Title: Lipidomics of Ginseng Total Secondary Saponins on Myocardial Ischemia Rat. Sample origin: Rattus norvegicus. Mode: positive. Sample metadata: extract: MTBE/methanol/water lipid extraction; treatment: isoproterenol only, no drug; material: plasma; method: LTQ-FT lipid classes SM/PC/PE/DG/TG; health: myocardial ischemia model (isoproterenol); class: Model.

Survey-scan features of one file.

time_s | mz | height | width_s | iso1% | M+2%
776 | 837.617 | 1.7e4 | 6 | - | -
776 | 788.616 | 1.5e6 | 6 | 46 | 11
776 | 759.638 | 1.5e5 | 6 | 61 | -
777 | 806.567 | 2.5e4 | 7 | - | -
779 | 811.668 | 1.9e6 | 5 | 49 | 13
779 | 785.653 | 4.1e5 | 7 | 50 | 13
779 | 814.631 | 3.6e5 | 6 | 51 | 11
779 | 833.650 | 7.4e4 | 6 | 53 | -
779 | 405.834 | 5.3e4 | 5 | - | -
779 | 836.614 | 2.3e4 | 6 | - | -
779 | 807.635 | 2.0e4 | 6 | - | -
780 | 840.647 | 5.9e4 | 9 | - | -
781 | 824.652 | 3.4e4 | 7 | - | -
782 | 636.556 | 4.8e4 | 9 | - | -
782 | 782.569 | 2.7e4 | 47 | - | -
783 | 776.616 | 3.8e4 | 5 | - | -
784 | 802.632 | 3.4e4 | 6 | 47 | -
784 | 866.663 | 2.7e4 | 5 | - | -
786 | 638.571 | 7.5e4 | 6 | - | -
786 | 780.589 | 3.1e4 | 10 | - | -
786 | 831.695 | 2.3e4 | 4 | - | -
787 | 773.653 | 6.7e4 | 5 | 50 | -
787 | 764.574 | 6.5e4 | 6 | 59 | -
787 | 814.577 | 4.4e4 | 11 | - | -
787 | 736.542 | 4.2e4 | 7 | - | -
787 | 701.494 | 3.9e4 | 12 | - | -
788 | 680.480 | 5.8e5 | 5 | 47 | 11
788 | 731.491 | 2.8e5 | 7 | 38 | 12
788 | 723.511 | 8.2e4 | 5 | 49 | -
788 | 721.506 | 3.9e4 | 5 | - | -
788 | 821.650 | 2.1e4 | 6 | - | -
788 | 681.521 | 1.3e4 | 6 | - | -
789 | 663.453 | 4.4e5 | 6 | 43 | 12
789 | 799.668 | 3.3e5 | 7 | 45 | 12
789 | 874.565 | 3.5e4 | 6 | 81 | -
790 | 750.558 | 3.9e4 | 6 | - | -
790 | 708.511 | 3.6e4 | 6 | - | -
790 | 685.435 | 2.5e4 | 5 | - | -
793 | 790.632 | 2.0e5 | 5 | 54 | 16
794 | 816.647 | 7.8e4 | 5 | 51 | -
794 | 892.679 | 4.4e4 | 5 | - | -
795 | 811.603 | 3.4e4 | 17 | - | -
795 | 866.665 | 2.3e4 | 4 | - | -
796 | 835.666 | 1.5e5 | 10 | 49 | -
797 | 813.683 | 4.0e6 | 7 | 46 | 11
797 | 787.669 | 8.5e5 | 5 | 47 | 12
797 | 842.664 | 6.7e4 | 6 | 53 | -
797 | 809.650 | 3.1e4 | 9 | - | -
798 | 406.842 | 1.0e5 | 7 | 45 | -
798 | 868.679 | 8.6e4 | 5 | - | -
798 | 813.614 | 2.1e4 | 5 | 51 | -
801 | 840.703 | 2.0e4 | 5 | - | -
801 | 837.672 | 1.9e4 | 7 | - | -
802 | 839.699 | 2.3e4 | 9 | - | -
802 | 810.682 | 2.1e4 | 4 | - | -
805 | 815.703 | 3.3e4 | 6 | 53 | -
807 | 852.684 | 2.3e4 | 4 | - | -
807 | 810.638 | 1.9e4 | 4 | - | -
807 | 679.491 | 9.1e3 | 12 | - | -
808 | 827.700 | 2.0e5 | 6 | 53 | 12
808 | 856.679 | 4.2e4 | 5 | 47 | -
808 | 839.640 | 2.0e4 | 5 | - | -
808 | 849.682 | 1.8e4 | 5 | - | -
808 | 801.683 | 2.1e6 | 5 | 47 | 12
808 | 823.666 | 1.2e5 | 6 | 49 | -
808 | 400.842 | 5.7e4 | 5 | - | -
808 | 696.538 | 2.1e4 | 6 | - | -
808 | 806.570 | 1.9e4 | 5 | - | -
808 | 703.576 | 1.1e4 | 12 | - | -
809 | 809.622 | 3.0e4 | 21 | 40 | -
809 | 681.518 | 1.3e4 | 8 | - | -
811 | 620.561 | 6.7e4 | 6 | 44 | -
811 | 798.682 | 2.4e4 | 4 | 57 | -
811 | 641.491 | 2.1e4 | 5 | - | -
811 | 830.708 | 1.7e4 | 6 | - | -
811 | 566.428 | 1.6e4 | 8 | - | -
812 | 701.494 | 4.7e4 | 7 | 53 | -
812 | 814.577 | 4.1e4 | 6 | - | -
812 | 894.695 | 3.1e4 | 6 | 54 | -
812 | 625.517 | 1.3e4 | 4 | - | -
814 | 680.480 | 8.5e3 | 6 | - | -
815 | 777.418 | 2.3e4 | 14 | - | -
816 | 896.712 | 2.8e4 | 4 | - | -
817 | 841.716 | 1.2e5 | 6 | 44 | -
817 | 870.695 | 1.0e5 | 5 | 49 | -
817 | 647.458 | 5.7e4 | 5 | - | -
817 | 839.688 | 2.8e4 | 8 | - | -
819 | 815.698 | 4.0e6 | 6 | 45 | 12
819 | 407.850 | 1.2e5 | 5 | 40 | -
819 | 837.682 | 2.2e5 | 8 | 50 | -
819 | 853.655 | 4.5e4 | 6 | - | -
820 | 407.852 | 6.3e4 | 6 | 76 | -
820 | 679.490 | 8.1e3 | 16 | - | -
822 | 648.629 | 8.2e4 | 5 | 51 | -
822 | 630.618 | 2.8e4 | 5 | - | -
822 | 622.613 | 2.7e4 | 5 | - | -
823 | 812.697 | 6.1e4 | 5 | 56 | -
827 | 829.715 | 4.7e5 | 7 | 53 | 15
827 | 792.596 | 1.3e5 | 38 | 47 | 11
827 | 596.561 | 3.0e4 | 4 | - | -
827 | 696.538 | 2.0e4 | 15 | - | -
828 | 622.577 | 1.5e5 | 6 | 43 | -
828 | 851.698 | 4.2e4 | 7 | 51 | -
828 | 627.532 | 2.7e4 | 6 | - | -
828 | 628.535 | 2.0e4 | 6 | - | -
828 | 644.509 | 1.9e4 | 5 | - | -
829 | 668.655 | 4.4e4 | 6 | 50 | -
831 | 636.629 | 9.4e4 | 6 | 55 | -
831 | 618.618 | 3.1e4 | 6 | 49 | -
833 | 668.655 | 2.5e4 | 3 | - | -
834 | 806.570 | 1.1e4 | 4 | - | -
835 | 940.739 | 3.3e4 | 5 | 67 | -
840 | 682.670 | 2.3e4 | 6 | - | -
841 | 966.755 | 2.0e5 | 6 | 59 | 21
843 | 632.634 | 1.2e5 | 6 | 54 | -
843 | 843.731 | 5.9e4 | 6 | 58 | 15
843 | 795.629 | 2.3e4 | 5 | - | -
844 | 650.644 | 3.6e5 | 6 | 43 | 10
844 | 812.655 | 1.2e5 | 6 | 57 | 16
844 | 672.626 | 5.1e4 | 6 | 44 | -
844 | 706.613 | 1.7e4 | 7 | - | -
846 | 992.771 | 3.9e5 | 6 | 76 | 27
846 | 916.739 | 3.0e4 | 8 | 91 | -
846 | 997.726 | 3.0e4 | 6 | 82 | -
847 | 1013.700 | 2.4e4 | 6 | - | -
847 | 914.782 | 1.4e4 | 6 | - | -
849 | 588.409 | 1.8e4 | 7 | - | -
850 | 934.750 | 2.0e4 | 6 | - | -
852 | 948.713 | 2.4e4 | 5 | - | -
852 | 963.684 | 2.2e4 | 7 | - | -
852 | 758.221 | 1.9e4 | 4 | - | -
853 | 942.755 | 3.3e5 | 6 | 66 | 24
853 | 947.711 | 2.4e4 | 6 | - | -
853 | 811.605 | 1.0e4 | 9 | - | -
854 | 664.660 | 7.0e4 | 6 | 51 | -
854 | 682.613 | 1.8e4 | 4 | - | -
855 | 994.787 | 5.9e4 | 5 | 63 | -
855 | 646.649 | 2.0e4 | 8 | - | -
857 | 910.750 | 1.4e4 | 6 | - | -
858 | 968.770 | 9.4e5 | 6 | 67 | 25
858 | 973.726 | 6.4e4 | 7 | 58 | -
858 | 989.700 | 6.3e4 | 6 | 73 | -
858 | 1019.782 | 4.0e4 | 6 | 62 | -
858 | 484.385 | 1.6e4 | 7 | - | -
861 | 964.900 | 5.1e4 | 6 | 59 | -
861 | 533.527 | 1.8e4 | 6 | - | -
862 | 918.755 | 2.5e5 | 11 | 58 | -
862 | 892.739 | 4.2e4 | 10 | - | -
862 | 923.710 | 2.8e4 | 8 | - | -
863 | 703.500 | 1.3e4 | 4 | - | -
865 | 994.786 | 2.4e5 | 7 | 81 | 23
865 | 893.743 | 2.9e4 | 7 | - | -
865 | 999.742 | 1.6e4 | 6 | - | -
866 | 920.762 | 5.1e4 | 11 | - | -
866 | 914.779 | 8.2e3 | 6 | - | -
867 | 890.781 | 2.0e4 | 7 | - | -
871 | 944.770 | 1.1e6 | 9 | 63 | 19
871 | 995.780 | 5.1e4 | 5 | - | -
871 | 965.700 | 4.9e4 | 11 | 50 | -
871 | 696.538 | 2.9e4 | 6 | - | -
871 | 566.428 | 2.8e4 | 11 | - | -
871 | 472.385 | 2.7e4 | 5 | - | -
871 | 997.781 | 1.1e4 | 6 | - | -
872 | 949.726 | 7.4e4 | 7 | 62 | 32
872 | 688.602 | 4.0e4 | 5 | 60 | -
874 | 996.803 | 1.1e5 | 6 | 72 | 23
877 | 714.618 | 3.2e5 | 6 | 46 | 14
878 | 906.755 | 3.2e4 | 6 | 72 | -
878 | 868.740 | 6.6e4 | 9 | 54 | -
878 | 886.749 | 3.7e4 | 6 | - | -
879 | 970.786 | 4.5e5 | 7 | 64 | 25
879 | 880.719 | 2.6e4 | 5 | - | -
880 | 991.716 | 2.5e4 | 5 | - | -
881 | 976.744 | 1.9e4 | 8 | - | -
882 | 894.755 | 4.0e5 | 8 | 63 | 22
883 | 899.710 | 2.4e4 | 8 | 64 | -
885 | 588.410 | 1.9e4 | 6 | - | -
887 | 997.802 | 5.3e4 | 8 | - | -
888 | 941.699 | 8.3e4 | 7 | 64 | -
888 | 809.623 | 2.8e4 | 6 | - | -
888 | 566.428 | 2.4e4 | 11 | - | -
889 | 920.770 | 2.9e6 | 7 | 66 | 20
889 | 971.781 | 2.2e5 | 6 | 59 | -
889 | 925.726 | 1.0e5 | 15 | 74 | 24
889 | 680.515 | 8.5e4 | 27 | - | -
889 | 460.394 | 2.2e4 | 5 | - | -
890 | 946.786 | 7.6e5 | 10 | 65 | 22
890 | 972.803 | 1.7e5 | 6 | 58 | 18
890 | 460.385 | 7.5e4 | 7 | 51 | -
891 | 920.657 | 1.8e4 | 5 | - | -
892 | 844.739 | 8.5e4 | 7 | 67 | -
892 | 920.825 | 2.0e4 | 9 | - | -
893 | 896.770 | 7.4e5 | 7 | 63 | 16
893 | 870.755 | 4.0e5 | 12 | - | -
894 | 882.755 | 4.6e4 | 13 | - | -
896 | 871.758 | 2.6e5 | 12 | - | -
897 | 701.493 | 2.2e5 | 25 | 38 | -
897 | 679.511 | 2.2e5 | 21 | - | -
897 | 690.617 | 1.7e6 | 11 | 52 | 12
897 | 814.578 | 1.6e5 | 14 | - | -
897 | 793.600 | 6.7e4 | 5 | - | -
897 | 809.622 | 3.9e4 | 13 | - | -
898 | 872.761 | 8.4e4 | 11 | - | -
902 | 815.581 | 8.8e4 | 15 | - | -
904 | 858.755 | 1.5e5 | 7 | 63 | -
904 | 972.802 | 1.3e5 | 6 | 68 | -
904 | 897.708 | 2.6e4 | 9 | - | -
906 | 896.770 | 2.3e6 | 7 | 60 | 19
906 | 901.726 | 1.0e5 | 8 | - | -
906 | 448.385 | 5.2e4 | 5 | 57 | -
906 | 948.783 | 7.6e4 | 5 | - | -
906 | 917.700 | 6.5e4 | 5 | 50 | -
908 | 902.729 | 6.4e4 | 8 | - | -
908 | 974.800 | 5.1e4 | 14 | - | -
910 | 884.771 | 1.3e4 | 4 | - | -
913 | 704.633 | 1.4e5 | 7 | 50 | -
914 | 927.741 | 9.4e4 | 10 | 70 | -
914 | 923.748 | 3.4e4 | 8 | - | -
915 | 927.660 | 1.5e4 | 5 | - | -
916 | 974.818 | 6.8e4 | 6 | 66 | -
916 | 922.786 | 1.3e6 | 16 | 70 | 21
917 | 872.770 | 3.9e6 | 8 | 62 | 20
917 | 666.618 | 5.9e5 | 9 | 53 | -
917 | 948.802 | 3.6e5 | 10 | 67 | 20
917 | 846.754 | 2.4e5 | 9 | 58 | -
918 | 877.725 | 1.1e5 | 11 | - | -
918 | 436.385 | 1.1e5 | 6 | - | -
919 | 820.739 | 4.8e4 | 6 | - | -
920 | 898.786 | 1.0e6 | 8 | 63 | 22
920 | 668.625 | 6.8e4 | 8 | - | -
920 | 873.711 | 4.4e4 | 7 | - | -
920 | 872.675 | 3.6e4 | 7 | - | -
921 | 690.617 | 3.5e4 | 5 | - | -
923 | 878.729 | 7.9e4 | 4 | - | -
927 | 924.801 | 8.7e5 | 17 | 63 | 19
927 | 718.649 | 1.9e5 | 5 | 41 | -
927 | 975.813 | 5.0e4 | 5 | - | -
929 | 690.618 | 4.2e4 | 11 | 54 | -
929 | 758.570 | 3.0e4 | 5 | - | -
930 | 950.818 | 1.6e5 | 15 | 75 | -
930 | 834.755 | 1.4e5 | 9 | 58 | -
930 | 810.600 | 2.5e4 | 15 | - | -
932 | 860.771 | 1.8e5 | 10 | 50 | -
933 | 886.786 | 1.5e5 | 7 | 47 | -
934 | 899.750 | 2.1e4 | 9 | - | -
935 | 898.786 | 9.8e5 | 8 | 59 | 19
935 | 903.742 | 6.1e4 | 11 | 51 | -
935 | 920.719 | 3.3e4 | 9 | - | -
935 | 449.393 | 2.9e4 | 5 | - | -
936 | 919.715 | 3.3e4 | 7 | - | -
936 | 809.622 | 2.3e4 | 14 | - | -
936 | 925.764 | 2.2e4 | 8 | - | -
936 | 462.401 | 1.9e4 | 8 | - | -
937 | 949.796 | 4.5e4 | 10 | - | -
938 | 566.428 | 2.0e4 | 9 | - | -
939 | 588.409 | 2.2e4 | 10 | - | -
940 | 703.499 | 1.5e4 | 5 | - | -
941 | 786.602 | 2.2e4 | 6 | - | -
944 | 912.802 | 3.7e4 | 8 | - | -
944 | 976.834 | 3.5e4 | 7 | 66 | -
947 | 896.720 | 4.3e4 | 11 | - | -
949 | 874.785 | 5.1e6 | 8 | 61 | 18
949 | 848.770 | 1.0e6 | 9 | 55 | 17
949 | 879.741 | 1.6e5 | 12 | - | -
949 | 437.393 | 1.2e5 | 8 | 59 | -
949 | 793.599 | 5.4e4 | 14 | - | -
950 | 926.800 | 1.5e5 | 5 | - | -
950 | 853.726 | 3.8e4 | 10 | - | -
951 | 951.810 | 6.3e4 | 7 | - | -
951 | 895.714 | 5.0e4 | 12 | - | -
951 | 874.735 | 2.5e4 | 5 | - | -
952 | 900.801 | 1.2e6 | 8 | 58 | 20
952 | 905.756 | 5.1e4 | 10 | - | -
952 | 874.823 | 4.2e4 | 6 | - | -
952 | 875.732 | 2.8e4 | 8 | - | -
953 | 668.634 | 1.4e5 | 7 | 56 | -
953 | 880.745 | 9.3e4 | 9 | - | -
953 | 822.756 | 4.0e4 | 8 | - | -
953 | 874.678 | 1.9e4 | 9 | - | -
956 | 872.770 | 3.7e4 | 22 | - | -
958 | 952.833 | 8.7e4 | 18 | - | -
958 | 928.824 | 6.6e4 | 16 | - | -
963 | 953.837 | 4.4e4 | 16 | 42 | -
963 | 862.786 | 2.0e5 | 10 | 62 | -
963 | 809.623 | 2.2e4 | 15 | - | -
963 | 926.778 | 1.2e4 | 7 | - | -
965 | 810.755 | 5.9e4 | 8 | 45 | -
966 | 888.801 | 1.7e5 | 10 | 55 | 19
966 | 836.770 | 9.2e4 | 9 | 52 | 19
966 | 702.497 | 7.8e4 | 34 | - | -
966 | 864.793 | 4.0e4 | 8 | - | -
966 | 914.818 | 3.7e4 | 9 | 79 | -
966 | 566.428 | 2.3e4 | 37 | - | -
967 | 926.817 | 3.5e5 | 18 | 64 | -
969 | 588.409 | 2.2e4 | 11 | - | -
972 | 922.787 | 1.2e4 | 8 | - | -
973 | 403.232 | 1.1e4 | 7 | - | -
975 | 934.859 | 2.3e4 | 6 | - | -
975 | 810.601 | 1.8e4 | 8 | - | -
978 | 978.849 | 1.7e4 | 16 | - | -
981 | 905.826 | 2.8e4 | 14 | - | -
983 | 902.817 | 8.7e5 | 11 | 57 | -
983 | 928.833 | 2.3e5 | 11 | 82 | 27
983 | 954.849 | 4.3e4 | 8 | 61 | -
983 | 923.747 | 2.9e4 | 10 | - | -
984 | 876.801 | 1.6e6 | 9 | 71 | 22
984 | 850.786 | 4.9e5 | 9 | 57 | 17
984 | 824.771 | 1.1e5 | 9 | 62 | -
984 | 927.812 | 7.0e4 | 6 | - | -
985 | 897.731 | 4.8e4 | 6 | - | -
985 | 907.772 | 4.1e4 | 12 | 90 | -
985 | 438.400 | 3.8e4 | 11 | - | -
986 | 451.409 | 2.3e4 | 6 | - | -
987 | 881.757 | 7.7e4 | 13 | 74 | -
992 | 717.466 | 1.4e4 | 6 | - | -
992 | 900.802 | 1.1e4 | 29 | - | -
995 | 860.807 | 2.9e4 | 6 | 38 | -
995 | 834.791 | 2.1e4 | 7 | 52 | -
995 | 810.601 | 1.8e4 | 6 | - | -
995 | 920.770 | 1.0e4 | 6 | - | -
998 | 922.858 | 1.5e4 | 6 | - | -
999 | 839.789 | 3.2e4 | 12 | 32 | -
1000 | 936.874 | 5.0e4 | 9 | 69 | -
1000 | 916.833 | 4.8e4 | 16 | 60 | -
1001 | 942.849 | 2.0e4 | 15 | 73 | -
1002 | 890.817 | 1.2e5 | 12 | 66 | 18
1002 | 864.802 | 1.1e5 | 11 | 51 | 16
1002 | 838.786 | 6.1e4 | 11 | - | -
1002 | 954.849 | 5.1e4 | 10 | 84 | 25
1002 | 896.771 | 1.1e4 | 19 | - | -
1003 | 403.233 | 1.2e4 | 17 | - | -
1003 | 816.581 | 7.9e3 | 5 | - | -
1005 | 930.839 | 2.0e4 | 10 | - | -
1006 | 980.865 | 2.2e4 | 12 | - | -
1006 | 1006.881 | 2.1e4 | 11 | 49 | -
1006 | 696.538 | 1.1e4 | 20 | - | -
1007 | 758.569 | 3.0e4 | 14 | - | -
1007 | 851.790 | 1.0e4 | 7 | - | -
1007 | 811.605 | 9.2e3 | 16 | - | -
1008 | 922.787 | 1.0e4 | 7 | - | -
1009 | 786.601 | 2.0e4 | 16 | - | -
1009 | 759.572 | 1.3e4 | 26 | - | -
1009 | 717.467 | 9.1e3 | 14 | - | -
1011 | 425.215 | 9.1e3 | 9 | - | -
1013 | 848.806 | 1.0e4 | 7 | - | -
1015 | 874.822 | 8.5e3 | 9 | - | -
1016 | 912.874 | 2.0e4 | 7 | 70 | -
1016 | 425.215 | 8.0e3 | 4 | - | -
1017 | 1079.947 | 1.1e4 | 8 | 92 | -
1018 | 936.874 | 4.3e4 | 9 | 60 | -
1018 | 632.634 | 1.9e4 | 7 | - | -
1018 | 809.622 | 1.3e4 | 15 | - | -
1018 | 794.603 | 1.1e4 | 6 | - | -
1018 | 806.569 | 7.8e3 | 11 | - | -
1019 | 931.852 | 1.2e5 | 12 | 40 | -
1019 | 957.868 | 4.5e4 | 15 | 37 | -
1019 | 936.807 | 1.7e4 | 10 | - | -
1020 | 930.808 | 8.1e3 | 14 | - | -
1021 | 703.500 | 1.4e4 | 20 | - | -
1021 | 878.817 | 3.4e5 | 12 | 58 | 19
1021 | 930.849 | 2.1e5 | 11 | - | -
1021 | 852.801 | 1.5e5 | 10 | 58 | -
1021 | 956.865 | 7.6e4 | 14 | - | -
1021 | 883.773 | 2.7e4 | 12 | 60 | -
1021 | 935.803 | 1.8e4 | 9 | - | -
1021 | 910.792 | 1.7e4 | 12 | - | -
1021 | 926.766 | 1.4e4 | 7 | - | -
1022 | 904.833 | 3.5e5 | 13 | 63 | 22
1022 | 982.880 | 3.7e4 | 12 | 97 | -
1022 | 899.747 | 1.3e4 | 10 | - | -
1024 | 909.788 | 3.1e4 | 12 | - | -
1024 | 854.809 | 2.3e4 | 10 | - | -
1024 | 904.793 | 1.3e4 | 10 | 68 | -
1025 | 925.762 | 1.6e4 | 12 | - | -
1025 | 681.518 | 8.9e3 | 8 | - | -
1026 | 857.757 | 1.3e4 | 7 | - | -
1029 | 942.848 | 8.9e3 | 9 | - | -
1031 | 588.410 | 2.7e4 | 27 | - | -
1032 | 920.771 | 8.0e3 | 15 | - | -
1034 | 787.603 | 8.1e3 | 11 | - | -
1035 | 896.772 | 8.2e3 | 5 | - | -
1035 | 888.838 | 1.8e4 | 11 | 56 | -
1035 | 425.215 | 9.3e3 | 12 | - | -
1037 | 862.822 | 2.7e4 | 11 | 60 | -
1038 | 836.806 | 1.2e4 | 11 | - | -
1040 | 950.891 | 9.6e3 | 7 | - | -
1042 | 892.833 | 5.4e4 | 11 | 62 | 20
1042 | 902.818 | 8.3e3 | 19 | - | -
1043 | 918.849 | 7.0e4 | 12 | 64 | 20
1043 | 866.818 | 4.5e4 | 12 | 55 | -
1043 | 944.864 | 4.4e4 | 12 | 73 | 24
1043 | 982.880 | 3.3e4 | 10 | 73 | -
1043 | 782.569 | 1.1e4 | 26 | - | -
1043 | 873.774 | 8.3e3 | 6 | - | -
1046 | 970.880 | 3.1e4 | 10 | 64 | -
1046 | 956.864 | 2.4e4 | 12 | - | -
1046 | 1008.896 | 1.7e4 | 13 | 75 | -
1055 | 888.875 | 1.2e4 | 9 | 64 | -
1055 | 876.839 | 9.1e3 | 7 | - | -
1061 | 964.840 | 1.0e4 | 13 | - | -
